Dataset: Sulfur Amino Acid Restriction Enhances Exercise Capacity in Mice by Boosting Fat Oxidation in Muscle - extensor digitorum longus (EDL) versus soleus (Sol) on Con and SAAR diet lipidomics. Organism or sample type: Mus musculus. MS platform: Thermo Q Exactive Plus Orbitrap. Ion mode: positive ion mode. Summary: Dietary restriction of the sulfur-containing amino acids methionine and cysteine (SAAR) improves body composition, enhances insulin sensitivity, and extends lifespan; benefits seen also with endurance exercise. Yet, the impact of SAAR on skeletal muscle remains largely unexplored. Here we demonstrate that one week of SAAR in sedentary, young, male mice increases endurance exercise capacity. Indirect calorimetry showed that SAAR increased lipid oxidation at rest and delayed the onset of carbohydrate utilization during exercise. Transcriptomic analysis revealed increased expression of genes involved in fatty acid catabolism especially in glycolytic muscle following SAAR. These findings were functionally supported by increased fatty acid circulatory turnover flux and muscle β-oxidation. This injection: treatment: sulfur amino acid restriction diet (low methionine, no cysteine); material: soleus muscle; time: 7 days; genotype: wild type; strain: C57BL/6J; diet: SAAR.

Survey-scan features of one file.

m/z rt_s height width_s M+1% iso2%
363.156 574 1.8e5 95 - -
317.247 575 9.6e5 11 19 -
446.347 575 4.9e5 15 21 -
419.349 575 4.7e5 10 - -
335.221 575 2.3e5 25 - -
394.329 575 2.0e5 11 - -
372.347 576 9.4e5 10 20 -
451.303 576 6.2e5 17 24 -
481.425 576 5.4e5 18 30 -
637.468 576 5.4e5 11 76 -
744.582 576 4.4e5 10 37 -
503.407 576 4.3e5 17 32 -
608.473 576 3.9e5 22 40 -
700.442 576 3.3e5 10 53 -
335.294 576 3.1e5 38 - -
392.352 576 2.1e5 8 - -
498.451 578 6.3e5 20 28 -
291.268 579 9.8e5 25 22 -
429.321 579 7.7e5 15 23 -
458.384 579 7.0e5 13 24 -
369.336 579 3.8e5 13 26 -
540.462 579 2.4e5 122 34 -
568.493 579 1.8e5 95 - -
568.530 579 1.8e5 24 - -
615.455 581 5.4e5 10 68 -
281.190 581 4.2e5 11 - -
297.221 581 3.8e5 10 - -
315.232 581 3.4e5 11 - -
309.218 581 3.3e5 20 - -
466.249 581 3.0e5 8 - -
475.412 581 2.7e5 11 - -
673.420 581 2.5e5 7 - -
270.229 581 2.2e5 14 - -
332.258 581 1.9e5 10 - -
494.405 581 1.8e5 10 - -
369.297 582 6.4e5 10 17 -
435.419 582 5.1e5 11 30 -
456.404 582 5.0e5 13 29 -
270.279 582 4.6e5 14 - -
318.242 582 4.6e5 18 22 -
359.195 582 3.8e5 10 - -
700.557 582 3.8e5 11 46 -
445.120 582 3.4e5 10 - -
852.139 582 2.1e5 18 - -
494.173 582 1.9e5 7 - -
505.423 582 1.8e5 15 - -
347.315 583 6.1e5 10 24 -
364.342 583 3.5e5 11 - -
510.436 583 2.9e5 10 - -
497.467 583 2.5e5 10 - -
313.273 585 1.5e6 13 23 -
353.266 585 1.3e6 10 23 -
281.247 585 8.8e5 10 19 -
331.284 585 5.3e5 10 - -
593.442 585 5.1e5 10 74 -
687.603 585 4.0e5 14 45 -
564.447 585 3.6e5 21 29 -
371.101 585 2.5e5 10 - -
790.509 585 2.2e5 10 57 -
327.229 586 1.2e6 20 - -
251.046 586 5.0e5 15 - -
679.634 586 4.2e5 11 42 -
359.294 586 2.6e5 128 - -
426.321 586 2.3e5 14 - -
710.272 586 1.7e5 7 - -
656.531 588 4.4e5 10 37 -
451.414 588 4.1e5 14 36 -
391.203 588 2.5e5 11 - -
291.195 589 6.5e5 10 19 -
304.261 589 5.3e5 8 - -
468.441 589 4.2e5 29 33 -
571.429 589 4.0e5 11 67 -
555.242 589 3.9e5 8 32 -
482.420 589 2.8e5 17 34 -
786.707 589 2.0e5 14 61 -
295.299 590 3.3e5 15 - -
293.283 590 3.2e5 32 - -
721.585 590 3.1e5 11 47 -
368.424 592 8.2e5 11 27 -
466.410 592 2.9e5 11 - -
685.624 592 2.5e5 62 47 -
698.541 592 2.3e5 13 - -
449.398 592 1.8e5 39 - -
549.416 593 4.1e5 10 55 -
520.420 593 2.5e5 20 - -
345.278 593 1.9e5 130 - -
325.271 595 3.8e5 8 - -
381.372 596 1.1e6 11 26 -
612.504 596 4.4e5 10 32 -
303.289 596 3.5e5 8 - -
251.236 596 3.0e5 13 - -
550.519 596 2.6e5 14 38 -
566.514 596 2.3e5 46 31 -
291.228 596 2.1e5 8 - -
554.514 596 1.8e5 18 - -
527.402 597 3.3e5 8 67 -
480.440 597 2.3e5 18 37 -
341.187 597 1.8e5 17 - -
257.226 599 9.5e5 18 21 -
484.435 599 6.7e5 15 33 -
826.759 599 3.7e5 8 64 -
347.195 599 3.7e5 20 - -
742.566 599 2.6e5 8 46 -
854.791 599 1.8e5 6 - -
682.220 599 1.8e5 7 - -
777.718 600 1.3e6 11 52 13
365.340 600 1.0e6 11 25 -
726.706 600 7.9e5 8 47 -
763.702 600 7.7e5 8 52 -
798.764 600 5.0e5 8 63 -
840.775 600 4.4e5 7 58 -
663.639 600 4.3e5 10 39 -
770.733 600 3.2e5 8 54 -
814.759 600 2.4e5 10 54 -
357.299 600 2.1e5 15 - -
719.604 600 2.1e5 7 - -
625.586 602 9.8e5 11 48 -
791.732 602 5.6e5 20 35 -
647.569 602 4.4e5 12 34 -
645.627 602 3.5e5 8 56 -
284.294 602 3.4e5 8 - -
339.268 602 2.0e5 79 - -
797.686 603 1.6e6 15 58 15
992.744 603 3.6e5 10 43 -
505.389 603 2.3e5 10 - -
384.325 604 1.7e6 14 25 -
790.701 604 1.3e6 15 55 17
739.573 604 1.2e6 14 43 10
319.262 604 9.4e5 10 18 -
406.309 604 6.4e5 15 33 -
568.477 604 5.1e5 10 26 -
349.309 604 4.7e5 84 31 -
811.701 604 4.3e5 14 60 -
422.383 604 2.7e5 10 - -
297.221 604 2.6e5 10 - -
486.451 604 2.6e5 10 - -
379.392 604 2.5e5 14 - -
718.644 606 1.2e6 14 62 -
698.542 606 4.1e5 8 - -
703.216 606 2.5e5 11 - -
493.415 606 1.9e5 20 53 -
349.236 606 1.8e5 15 - -
846.728 607 9.6e5 18 55 -
860.743 607 8.9e5 17 53 19
732.660 607 7.2e5 15 52 -
701.029 607 3.8e5 11 47 -
510.487 607 3.5e5 29 35 -
834.729 607 3.1e5 15 84 -
874.759 607 2.9e5 15 71 -
760.691 609 9.9e5 17 49 13
776.713 609 9.7e5 17 - -
310.154 609 8.9e5 11 25 -
948.718 609 5.1e5 13 63 27
832.712 609 4.5e5 20 73 -
327.289 609 3.5e5 29 - -
816.717 609 3.3e5 25 53 -
483.376 609 1.9e5 10 - -
491.399 610 6.2e5 8 34 -
702.218 610 3.6e5 13 - -
749.685 610 2.8e5 15 - -
552.402 610 2.8e5 10 - -
790.508 610 2.8e5 13 62 -
477.383 610 2.0e5 8 - -
362.313 610 1.7e5 56 - -
310.310 611 6.2e5 8 - -
463.414 611 5.2e5 28 37 -
804.488 611 4.8e5 10 40 -
480.477 611 1.9e5 14 - -
408.307 613 5.7e5 8 31 -
654.514 613 5.2e5 8 29 -
524.452 613 3.9e5 10 30 29
880.191 613 3.4e5 10 44 -
485.430 613 3.0e5 10 39 -
371.294 613 2.7e5 143 - -
431.383 613 2.6e5 8 - -
388.378 613 2.3e5 8 - -
473.430 613 2.2e5 7 - -
848.734 613 2.0e5 17 - -
415.354 613 1.7e5 15 - -
361.309 614 6.5e5 86 - -
367.356 614 5.8e5 14 22 -
442.425 614 2.7e5 13 - -
904.692 616 6.7e5 10 50 18
361.330 616 2.8e5 10 - -
558.370 616 1.8e5 8 - -
332.294 617 1.6e6 10 22 -
546.370 617 1.5e6 8 38 6
417.369 617 1.2e6 10 25 -
560.386 617 7.3e5 8 38 -
494.492 617 6.1e5 10 37 -
270.279 617 6.1e5 10 - -
440.445 617 5.2e5 10 30 -
482.492 617 4.8e5 10 36 -
532.355 617 4.5e5 10 36 -
468.477 617 3.4e5 10 36 -
679.634 617 3.2e5 11 51 -
576.381 617 1.8e5 7 - -
447.380 618 8.1e5 10 26 -
407.387 618 4.5e5 14 31 -
425.398 618 2.2e5 11 - -
328.320 620 5.2e5 8 - -
564.534 620 2.3e5 14 39 -
524.503 620 2.2e5 16 49 -
487.411 620 2.1e5 13 - -
715.597 620 1.9e5 11 56 -
462.430 620 1.8e5 52 - -
482.456 621 1.1e6 14 32 -
365.222 621 8.4e5 10 25 -
364.214 621 4.0e5 8 - -
721.584 621 2.4e5 14 58 -
519.431 621 1.7e5 11 41 -
699.604 623 1.5e6 11 45 -
418.309 623 1.5e6 13 32 5
552.535 623 1.0e6 16 42 -
860.666 623 7.8e5 10 49 13
505.415 623 5.1e5 14 44 -
538.519 623 4.9e5 14 37 -
610.488 623 4.6e5 10 41 -
566.550 623 4.2e5 16 38 -
786.707 623 2.7e5 11 - -
495.440 623 1.9e5 16 - -
382.310 624 4.9e5 8 34 -
480.425 624 3.0e5 11 - -
291.195 624 2.3e5 8 - -
798.708 624 1.8e5 11 52 -
411.419 624 1.7e5 10 - -
428.336 625 8.9e5 13 24 -
411.310 625 4.2e5 16 25 -
351.229 625 2.3e5 10 - -
370.331 625 2.3e5 14 - -
346.273 625 1.9e5 10 - -
622.576 625 1.9e5 25 46 -
816.639 627 9.5e5 11 46 12
433.292 627 4.2e5 11 29 -
994.588 627 2.6e5 8 62 -
305.244 628 1.0e6 7 - -
363.325 628 4.8e5 94 - -
715.633 628 4.1e5 11 50 -
300.289 628 1.9e5 8 - -
331.263 628 1.9e5 20 - -
317.304 628 1.7e5 8 - -
425.341 630 3.4e5 72 - -
261.221 630 2.3e5 11 - -
702.213 631 1.7e6 8 54 33
674.287 631 8.0e5 10 30 -
566.462 631 4.5e5 10 27 -
285.221 633 1.2e6 11 19 -
568.191 633 5.0e5 10 43 24
408.308 633 3.8e5 10 - -
431.384 633 3.2e5 10 - -
473.430 633 1.8e5 7 - -
772.614 634 1.1e6 10 43 12
709.680 634 1.0e6 10 49 12
373.309 634 1.0e6 72 26 -
407.279 634 6.6e5 8 17 -
485.431 634 4.7e5 10 28 -
346.295 634 4.0e5 10 - -
351.250 634 3.6e5 8 - -
306.276 634 3.2e5 8 - -
421.403 634 1.8e5 11 - -
461.396 634 1.8e5 11 - -
405.224 635 8.7e5 8 14 -
383.242 635 8.1e5 8 15 -
365.232 635 6.9e5 8 - -
820.519 635 4.8e5 10 53 -
688.499 635 2.4e5 10 42 -
424.238 635 2.4e5 7 - -
436.399 635 2.2e5 8 - -
334.310 635 2.0e5 17 - -
460.414 635 1.7e5 45 - -
779.469 637 6.9e5 10 49 -
692.298 637 4.6e5 14 26 -
540.498 637 4.3e5 21 40 -
341.160 637 4.0e5 10 - -
376.328 637 3.3e5 76 - -
676.303 637 2.9e5 39 27 -
523.472 637 2.7e5 20 31 -
751.631 638 7.9e5 11 49 -
396.325 638 3.2e5 16 - -
327.229 638 2.9e5 20 - -
259.169 638 2.6e5 13 - -
397.367 638 1.7e5 28 - -
560.386 640 7.0e5 8 35 -
816.754 640 6.2e5 10 50 15
828.754 640 5.6e5 11 54 -
313.216 640 3.0e5 10 - -
787.702 640 2.6e5 14 - -
473.281 641 1.2e6 10 33 -
728.587 641 9.8e5 11 47 9
477.466 641 3.8e5 11 33 -
522.436 641 3.6e5 10 29 -
574.402 641 3.2e5 8 39 -
546.371 641 2.6e5 8 - -
400.378 641 1.9e5 10 - -
395.387 642 1.3e6 11 27 -
701.204 642 6.9e5 11 - -
324.325 642 2.1e5 11 - -
718.230 642 1.8e5 10 - -
500.430 644 6.1e5 13 26 -
982.624 644 4.4e5 13 64 -
703.199 644 4.0e5 11 - -
411.382 644 3.1e5 13 30 -
723.185 644 2.5e5 13 37 60
349.211 644 1.7e5 15 - -
298.310 645 4.5e5 11 - -
307.299 645 1.7e5 28 - -
615.344 648 4.6e5 11 36 -
684.562 649 1.1e6 10 34 -
346.310 649 4.5e5 11 26 -
575.434 649 3.9e5 10 38 -
800.494 649 2.5e5 10 53 -
293.283 649 2.5e5 14 - -
493.461 649 2.4e5 31 - -
329.283 649 2.2e5 81 - -
285.278 649 1.9e5 8 - -
462.357 649 1.7e5 21 - -
561.418 651 1.1e6 10 38 -
363.252 651 8.8e5 24 28 18
385.234 651 7.5e5 7 20 -
570.382 651 5.5e5 8 34 -
547.402 651 5.1e5 10 36 -
255.210 651 4.5e5 17 21 -
407.293 651 4.2e5 7 - -
519.371 651 3.8e5 10 - -
395.315 651 2.8e5 10 - -
267.268 651 2.8e5 15 - -
996.604 651 2.8e5 13 69 -
317.283 651 2.3e5 63 - -
402.337 651 2.0e5 11 - -
437.340 651 2.0e5 31 - -
545.453 651 2.0e5 14 - -
398.326 651 1.9e5 10 - -
496.295 652 1.6e6 8 27 -
375.325 652 1.3e6 79 - -
377.341 652 9.2e5 68 26 -
573.418 652 9.0e5 10 41 -
423.213 652 8.2e5 11 24 -
483.271 652 7.0e5 13 16 36
717.613 652 6.3e5 18 - -
339.325 652 4.9e5 38 20 -
395.291 652 4.6e5 11 - -
556.366 652 4.2e5 8 - -
479.319 652 3.8e5 14 - -
349.271 652 3.6e5 7 - -
714.278 652 3.2e5 8 - -
471.214 652 3.1e5 13 - -
726.610 652 3.1e5 11 - -
417.297 652 2.9e5 8 - -
423.325 652 2.9e5 53 - -
532.366 652 2.9e5 8 - -
721.584 652 2.3e5 10 - -
490.210 652 2.2e5 6 - -
456.347 652 2.2e5 10 - -
377.215 652 2.1e5 215 - -
269.099 652 2.0e5 13 - -
483.365 652 1.9e5 8 - -
385.307 652 1.8e5 8 - -
449.339 652 1.7e5 7 - -
794.155 654 8.5e5 13 39 -
360.323 654 6.9e5 10 27 -
416.336 654 6.8e5 10 - -
401.341 654 6.2e5 11 24 -
421.292 654 5.9e5 8 - -
301.211 654 5.4e5 10 - -
397.307 654 5.4e5 11 26 -
311.234 654 5.1e5 8 - -
363.156 654 5.0e5 11 - -
613.365 654 4.8e5 8 49 -
468.228 654 4.5e5 8 34 -
365.265 654 3.8e5 8 - -
321.239 654 3.7e5 10 - -
293.208 654 3.7e5 11 - -
405.333 654 3.4e5 10 - -
399.323 654 3.3e5 11 - -
433.292 654 2.9e5 13 - -
455.351 654 2.9e5 31 - -
705.637 654 2.8e5 13 - -
658.292 654 2.5e5 28 - -
478.410 654 2.4e5 10 - -
304.260 654 2.1e5 6 - -
698.285 654 2.0e5 13 - -
792.160 654 2.0e5 8 - -
707.605 654 2.0e5 11 - -
335.255 654 1.8e5 7 - -
453.335 654 1.8e5 14 - -
309.203 654 1.7e5 10 - -
674.287 655 7.3e5 31 28 -
406.310 655 6.4e5 10 - -
353.341 655 6.0e5 38 26 -
734.097 655 4.6e5 13 37 -
443.220 655 4.1e5 10 - -
393.297 655 3.6e5 8 - -
475.412 655 3.6e5 8 - -
593.942 655 3.1e5 11 - -
407.313 655 3.0e5 11 - -
266.172 655 2.9e5 11 - -
533.884 655 2.8e5 11 - -
990.374 655 2.6e5 10 55 -
522.488 655 2.4e5 10 - -
379.281 655 2.2e5 11 - -
